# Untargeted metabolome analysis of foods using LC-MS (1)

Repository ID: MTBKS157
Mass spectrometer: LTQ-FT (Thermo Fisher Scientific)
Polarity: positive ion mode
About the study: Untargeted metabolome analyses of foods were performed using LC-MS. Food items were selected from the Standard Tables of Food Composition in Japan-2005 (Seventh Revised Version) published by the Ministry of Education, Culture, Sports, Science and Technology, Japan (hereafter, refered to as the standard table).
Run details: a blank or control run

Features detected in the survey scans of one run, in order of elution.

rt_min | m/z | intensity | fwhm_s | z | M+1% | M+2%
83.10 | 377.291 | 3.8e3 | 36 | - | - | -
83.13 | 253.086 | 5.8e3 | 30 | - | - | -
83.16 | 552.434 | 4.9e3 | 15 | - | - | -
83.16 | 789.176 | 4.8e3 | 23 | - | - | -
83.16 | 424.954 | 4.2e3 | 11 | - | - | -
83.16 | 502.213 | 2.8e3 | 13 | - | - | -
83.16 | 378.212 | 2.6e3 | 29 | - | - | -
83.19 | 789.195 | 4.6e3 | 13 | - | - | -
83.19 | 323.240 | 2.7e3 | 42 | - | - | -
83.19 | 329.232 | 2.7e3 | 53 | - | - | -
83.22 | 373.240 | 5.1e3 | 15 | - | - | -
83.22 | 283.263 | 3.5e3 | 34 | - | - | -
83.25 | 789.166 | 4.5e3 | 21 | - | - | -
83.28 | 789.150 | 5.0e3 | 11 | - | - | -
83.28 | 311.221 | 4.9e3 | 13 | - | - | -
83.28 | 552.415 | 3.9e3 | 21 | - | - | -
83.28 | 394.583 | 3.4e3 | 8 | - | - | -
83.28 | 502.197 | 2.8e3 | 13 | - | - | -
83.32 | 360.274 | 3.6e3 | 156 | - | - | -
83.32 | 392.287 | 2.8e3 | 40 | - | - | -
83.32 | 920.687 | 2.7e3 | 9 | - | - | -
83.35 | 342.254 | 4.8e3 | 69 | 1 | 16 | -
83.38 | 345.282 | 2.9e3 | 36 | - | - | -
83.44 | 552.436 | 4.6e3 | 15 | - | - | -
83.44 | 283.263 | 3.5e3 | 29 | - | - | -
83.44 | 394.594 | 2.9e3 | 28 | - | - | -
83.44 | 328.274 | 2.5e3 | 25 | - | - | -
83.48 | 789.181 | 4.5e3 | 13 | - | - | -
83.48 | 281.247 | 3.1e3 | 19 | - | - | -
83.48 | 377.291 | 2.8e3 | 23 | - | - | -
83.51 | 253.086 | 4.8e3 | 10 | - | - | -
83.51 | 373.240 | 4.5e3 | 45 | - | - | -
83.51 | 472.257 | 2.5e3 | 98 | - | - | -
83.54 | 399.253 | 3.8e3 | 32 | - | - | -
83.57 | 249.206 | 2.7e3 | 23 | - | - | -
83.57 | 313.237 | 2.5e3 | 39 | - | - | -
83.60 | 253.086 | 5.2e3 | 11 | - | - | -
83.60 | 552.447 | 4.4e3 | 39 | - | - | -
83.63 | 343.266 | 5.9e3 | 44 | - | - | -
83.63 | 394.610 | 3.5e3 | 25 | - | - | -
83.63 | 424.963 | 3.4e3 | 21 | - | - | -
83.67 | 690.575 | 4.3e3 | 11 | - | - | -
83.67 | 789.225 | 2.5e3 | 24 | - | - | -
83.67 | 285.224 | 2.5e3 | 11 | - | - | -
83.70 | 789.196 | 5.4e3 | 25 | - | - | -
83.70 | 424.958 | 4.4e3 | 19 | - | - | -
83.70 | 394.605 | 4.1e3 | 17 | - | - | -
83.70 | 460.372 | 3.2e3 | 17 | - | - | -
83.70 | 1104.860 | 3.0e3 | 19 | - | - | -
83.70 | 502.220 | 2.8e3 | 75 | - | - | -
83.73 | 249.206 | 3.0e3 | 16 | - | - | -
83.73 | 920.725 | 2.9e3 | 22 | - | - | -
83.76 | 613.830 | 5.9e3 | 22 | - | - | -
83.76 | 311.222 | 5.5e3 | 76 | 1 | 22 | -
83.76 | 789.206 | 4.8e3 | 21 | - | - | -
83.76 | 329.232 | 2.7e3 | 21 | - | - | -
83.79 | 494.812 | 3.2e3 | 12 | - | - | -
83.79 | 328.274 | 2.5e3 | 52 | - | - | -
83.83 | 613.841 | 5.5e3 | 10 | - | - | -
83.83 | 1381.066 | 3.5e3 | 23 | - | - | -
83.83 | 552.459 | 3.2e3 | 23 | - | - | -
83.83 | 198.185 | 2.8e3 | 41 | - | - | -
83.83 | 394.616 | 2.5e3 | 20 | - | - | -
83.89 | 440.267 | 5.2e3 | 200 | - | - | -
83.89 | 789.187 | 4.4e3 | 14 | - | - | -
83.93 | 690.542 | 5.9e3 | 8 | - | - | -
83.93 | 430.389 | 2.5e3 | 20 | - | - | -
83.96 | 552.439 | 3.8e3 | 18 | - | - | -
83.96 | 1381.028 | 3.2e3 | 8 | - | - | -
84.00 | 253.086 | 5.0e3 | 22 | - | - | -
84.00 | 281.247 | 3.3e3 | 37 | - | - | -
84.07 | 789.174 | 4.8e3 | 18 | - | - | -
84.07 | 424.942 | 3.1e3 | 30 | - | - | -
84.10 | 364.269 | 6.1e3 | 82 | - | - | -
84.10 | 285.224 | 3.0e3 | 20 | - | - | -
84.13 | 332.279 | 4.6e3 | 47 | - | - | -
84.13 | 552.420 | 3.3e3 | 18 | - | - | -
84.16 | 512.272 | 5.4e3 | 14 | - | - | -
84.16 | 552.413 | 4.0e3 | 18 | - | - | -
84.16 | 394.590 | 3.1e3 | 37 | - | - | -
84.16 | 394.583 | 2.9e3 | 14 | - | - | -
84.19 | 789.155 | 4.7e3 | 36 | - | - | -
84.19 | 424.937 | 3.6e3 | 18 | - | - | -
84.19 | 323.240 | 3.1e3 | 14 | - | - | -
84.26 | 494.811 | 4.4e3 | 18 | - | - | -
84.26 | 424.960 | 3.8e3 | 15 | - | - | -
84.26 | 394.606 | 3.6e3 | 14 | - | - | -
84.26 | 533.843 | 3.5e3 | 24 | - | - | -
84.26 | 313.237 | 2.8e3 | 53 | - | - | -
84.30 | 253.086 | 4.6e3 | 50 | - | - | -
84.30 | 281.247 | 3.0e3 | 31 | - | - | -
84.33 | 789.200 | 4.9e3 | 11 | - | - | -
84.33 | 552.445 | 4.6e3 | 15 | - | - | -
84.33 | 249.206 | 2.9e3 | 28 | - | - | -
84.37 | 424.948 | 3.0e3 | 17 | - | - | -
84.37 | 422.256 | 2.5e3 | 26 | - | - | -
84.40 | 399.253 | 3.9e3 | 32 | - | - | -
84.40 | 283.263 | 3.6e3 | 17 | - | - | -
84.40 | 394.592 | 3.0e3 | 29 | - | - | -
84.40 | 345.282 | 2.8e3 | 50 | 1 | 26 | -
84.40 | 460.358 | 2.6e3 | 37 | - | - | -
84.40 | 381.243 | 2.6e3 | 148 | - | - | -
84.44 | 285.224 | 3.9e3 | 10 | - | - | -
84.51 | 394.598 | 3.7e3 | 22 | - | - | -
84.51 | 323.240 | 3.4e3 | 14 | - | - | -
84.51 | 920.695 | 2.7e3 | 24 | - | - | -
84.51 | 357.245 | 2.6e3 | 126 | - | - | -
84.54 | 613.819 | 5.1e3 | 16 | - | - | -
84.54 | 424.956 | 3.1e3 | 10 | - | - | -
84.57 | 1381.006 | 3.5e3 | 20 | - | - | -
84.57 | 1104.820 | 2.4e3 | 20 | - | - | -
84.60 | 613.788 | 6.0e3 | 10 | - | - | -
84.60 | 345.282 | 3.1e3 | 8 | - | - | -
84.60 | 329.232 | 2.6e3 | 26 | - | - | -
84.64 | 323.240 | 4.4e3 | 22 | - | - | -
84.64 | 690.517 | 3.5e3 | 16 | - | - | -
84.64 | 424.939 | 3.4e3 | 8 | - | - | -
84.71 | 342.254 | 3.3e3 | 35 | - | - | -
84.74 | 281.247 | 3.8e3 | 16 | - | - | -
84.74 | 345.282 | 3.1e3 | 28 | - | - | -
84.77 | 373.240 | 4.5e3 | 46 | - | - | -
84.77 | 249.206 | 3.0e3 | 55 | - | - | -
84.77 | 408.314 | 2.6e3 | 95 | - | - | -
84.80 | 311.222 | 5.0e3 | 20 | - | - | -
84.87 | 399.253 | 3.8e3 | 22 | - | - | -
84.87 | 253.086 | 3.7e3 | 29 | - | - | -
84.87 | 313.237 | 2.8e3 | 20 | - | - | -
84.87 | 454.246 | 2.6e3 | 42 | - | - | -
84.90 | 1381.040 | 3.5e3 | 14 | - | - | -
84.90 | 920.716 | 2.6e3 | 18 | - | - | -
84.90 | 395.301 | 2.6e3 | 56 | - | - | -
84.93 | 552.438 | 4.8e3 | 38 | - | - | -
84.93 | 342.254 | 3.7e3 | 18 | - | - | -
84.93 | 424.957 | 3.5e3 | 22 | - | - | -
84.93 | 394.603 | 3.2e3 | 28 | - | - | -
84.97 | 789.180 | 4.8e3 | 10 | - | - | -
84.97 | 458.278 | 4.4e3 | 116 | - | - | -
84.97 | 314.269 | 2.5e3 | 26 | - | - | -
85.01 | 329.232 | 2.5e3 | 41 | - | - | -
85.04 | 311.222 | 4.7e3 | 19 | - | - | -
85.04 | 281.247 | 3.3e3 | 31 | - | - | -
85.07 | 399.253 | 4.0e3 | 26 | 1 | 26 | -
85.07 | 422.293 | 3.8e3 | 59 | - | - | -
85.10 | 394.618 | 3.0e3 | 17 | - | - | -
85.10 | 502.243 | 2.5e3 | 11 | - | - | -
85.14 | 390.303 | 3.2e3 | 61 | 1 | 22 | -
85.14 | 460.379 | 2.8e3 | 19 | - | - | -
85.14 | 502.234 | 2.7e3 | 13 | - | - | -
85.14 | 920.729 | 2.6e3 | 43 | - | - | -
85.14 | 392.287 | 2.5e3 | 124 | - | - | -
85.17 | 424.978 | 3.7e3 | 13 | - | - | -
85.17 | 479.849 | 3.4e3 | 732 | - | - | -
85.20 | 1104.864 | 2.5e3 | 49 | - | - | -
85.23 | 283.263 | 3.6e3 | 59 | - | - | -
85.23 | 395.301 | 2.6e3 | 45 | - | - | -
85.29 | 343.266 | 6.1e3 | 61 | - | - | -
85.29 | 613.812 | 3.2e3 | 15 | - | - | -
85.29 | 313.237 | 2.6e3 | 37 | - | - | -
85.39 | 613.842 | 5.7e3 | 32 | - | - | -
85.39 | 424.972 | 3.0e3 | 10 | - | - | -
85.39 | 328.274 | 2.7e3 | 35 | - | - | -
85.42 | 311.222 | 4.7e3 | 20 | - | - | -
85.42 | 552.441 | 3.9e3 | 23 | - | - | -
85.42 | 281.247 | 2.9e3 | 18 | - | - | -
85.42 | 295.227 | 2.7e3 | 30 | - | - | -
85.42 | 472.257 | 2.5e3 | 47 | - | - | -
85.49 | 345.282 | 2.7e3 | 8 | 1 | 24 | -
85.52 | 394.610 | 3.3e3 | 28 | - | - | -
85.55 | 789.205 | 4.9e3 | 63 | - | - | -
85.55 | 364.269 | 4.8e3 | 24 | - | - | -
85.59 | 552.452 | 3.5e3 | 26 | - | - | -
85.59 | 431.243 | 2.6e3 | 45 | - | - | -
85.59 | 378.248 | 2.5e3 | 37 | - | - | -
85.62 | 789.191 | 4.5e3 | 20 | - | - | -
85.62 | 424.965 | 3.4e3 | 59 | - | - | -
85.62 | 342.254 | 3.4e3 | 39 | - | - | -
85.65 | 613.822 | 6.2e3 | 18 | - | - | -
85.65 | 460.372 | 2.7e3 | 16 | - | - | -
85.69 | 690.555 | 6.1e3 | 24 | - | - | -
85.69 | 311.222 | 4.5e3 | 10 | - | - | -
85.69 | 552.448 | 3.9e3 | 24 | - | - | -
85.69 | 1381.061 | 3.3e3 | 43 | - | - | -
85.72 | 345.282 | 3.4e3 | 29 | - | - | -
85.72 | 281.247 | 3.0e3 | 14 | - | - | -
85.72 | 394.605 | 2.9e3 | 16 | - | - | -
85.75 | 440.267 | 6.0e3 | 93 | - | - | -
85.75 | 343.266 | 5.8e3 | 44 | - | - | -
85.75 | 431.243 | 2.6e3 | 10 | - | - | -
85.79 | 283.263 | 3.9e3 | 25 | - | - | -
85.79 | 253.086 | 3.8e3 | 44 | - | - | -
85.79 | 424.953 | 3.4e3 | 27 | - | - | -
85.79 | 342.254 | 2.9e3 | 8 | - | - | -
85.79 | 454.283 | 2.5e3 | 58 | - | - | -
85.82 | 364.269 | 5.0e3 | 23 | - | - | -
85.82 | 552.435 | 4.0e3 | 14 | - | - | -
85.82 | 460.365 | 2.9e3 | 14 | - | - | -
85.82 | 413.233 | 2.7e3 | 84 | - | - | -
85.82 | 502.216 | 2.4e3 | 31 | - | - | -
85.89 | 431.243 | 2.8e3 | 32 | - | - | -
85.92 | 613.773 | 5.1e3 | 9 | - | - | -
